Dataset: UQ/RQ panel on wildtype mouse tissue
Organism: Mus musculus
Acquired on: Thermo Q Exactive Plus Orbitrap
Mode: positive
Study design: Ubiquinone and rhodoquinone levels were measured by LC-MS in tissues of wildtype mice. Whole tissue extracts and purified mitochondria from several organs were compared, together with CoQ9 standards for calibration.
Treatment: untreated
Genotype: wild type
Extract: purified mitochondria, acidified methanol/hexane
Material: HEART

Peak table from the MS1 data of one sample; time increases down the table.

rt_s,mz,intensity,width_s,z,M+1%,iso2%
266,713.439,1.8e4,6,-,-,-
266,641.507,1.5e4,7,-,-,-
266,789.613,3.3e4,16,-,-,-
266,838.702,3.2e4,4,-,-,-
266,848.639,2.7e4,12,-,-,-
266,776.560,2.6e4,9,-,-,-
266,926.753,2.3e4,4,-,-,-
266,605.536,2.3e4,14,-,-,-
266,710.636,2.2e4,4,-,-,-
266,839.695,2.1e4,3,-,-,-
266,952.750,2.0e4,9,-,-,-
266,901.723,1.8e4,4,-,-,-
266,840.686,1.4e4,5,-,-,-
267,813.645,3.2e4,17,-,-,-
267,741.572,3.1e4,7,-,-,-
267,852.696,3.1e4,3,-,-,-
267,629.504,3.0e4,4,-,-,-
267,654.522,2.9e4,6,2,71,-
267,775.583,2.9e4,9,-,-,-
267,923.196,2.7e4,6,-,-,-
267,887.666,2.6e4,4,-,-,-
267,661.491,2.5e4,9,-,-,-
267,923.732,2.3e4,7,-,-,-
267,964.733,2.1e4,20,-,-,-
267,683.520,1.9e4,6,-,-,-
267,693.464,1.9e4,11,1,68,-
267,712.053,1.9e4,7,-,-,-
267,767.513,1.9e4,10,-,-,-
267,626.373,1.7e4,6,-,-,-
267,690.039,1.6e4,6,-,-,-
267,717.543,3.1e4,7,-,-,-
267,813.629,3.1e4,17,-,-,-
267,770.611,2.9e4,18,-,-,-
267,722.622,2.7e4,3,1,47,-
267,882.725,2.6e4,6,-,-,-
267,902.692,2.2e4,14,-,-,-
267,911.711,1.9e4,6,-,-,-
267,640.580,1.8e4,10,-,-,-
267,706.613,1.7e4,4,-,-,-
267,847.613,1.7e4,2,-,-,-
267,976.749,1.6e4,10,-,-,-
268,657.534,3.3e4,7,-,-,-
268,677.494,3.1e4,9,-,-,-
268,752.641,2.8e4,3,-,-,-
268,601.452,2.7e4,6,-,-,-
268,818.458,2.4e4,6,-,-,-
268,782.547,2.1e4,6,-,-,-
268,908.746,2.0e4,6,-,-,-
268,755.580,1.9e4,5,-,-,-
268,695.619,1.9e4,6,-,-,-
268,885.695,1.8e4,9,-,-,-
268,621.547,1.8e4,13,-,-,-
268,819.588,1.7e4,4,-,-,-
268,880.727,1.6e4,9,-,-,-
269,743.598,2.9e4,6,-,-,-
269,843.646,2.8e4,6,-,-,-
269,728.587,2.6e4,7,-,-,-
269,737.637,2.2e4,8,-,-,-
269,857.657,2.1e4,9,-,-,-
269,738.648,3.0e4,11,-,-,-
269,654.501,2.8e4,9,-,-,-
269,801.630,2.3e4,3,-,-,-
269,667.516,2.0e4,6,2,60,-
269,655.515,1.8e4,6,-,-,-
269,801.109,1.5e4,6,-,-,-
269,653.589,1.5e4,6,-,-,-
269,619.429,1.4e4,4,-,-,-
270,629.512,3.1e4,8,-,-,-
270,636.573,3.0e4,9,-,-,-
270,735.073,2.7e4,6,-,-,-
270,895.739,2.4e4,6,-,-,-
270,876.650,2.3e4,13,-,-,-
270,769.607,2.3e4,12,-,-,-
270,683.529,2.1e4,7,2,46,-
270,874.640,2.0e4,8,-,-,-
270,649.423,2.0e4,4,-,-,-
270,971.753,1.9e4,5,-,-,-
270,887.680,1.8e4,4,-,-,-
270,873.662,1.7e4,4,-,-,-
271,634.557,3.2e4,9,-,-,-
271,896.739,3.2e4,9,-,-,-
271,772.602,3.2e4,8,-,-,-
271,713.063,3.0e4,8,-,-,-
271,669.426,2.4e4,7,-,-,-
271,958.756,2.2e4,4,-,-,-
271,613.516,2.1e4,12,-,-,-
271,884.713,1.9e4,4,-,-,-
271,861.632,1.9e4,10,-,-,-
271,704.611,1.9e4,4,-,-,-
271,833.613,1.8e4,3,-,-,-
271,821.584,1.7e4,6,-,-,-
271,762.552,2.5e4,4,-,-,-
271,803.607,2.4e4,13,-,-,-
271,671.568,2.2e4,13,-,-,-
271,911.740,1.9e4,5,-,-,-
271,924.766,1.9e4,10,-,-,-
271,704.628,1.8e4,6,-,-,-
271,909.731,1.6e4,4,-,-,-
271,948.734,1.5e4,6,-,-,-
272,666.619,3.1e4,9,-,-,-
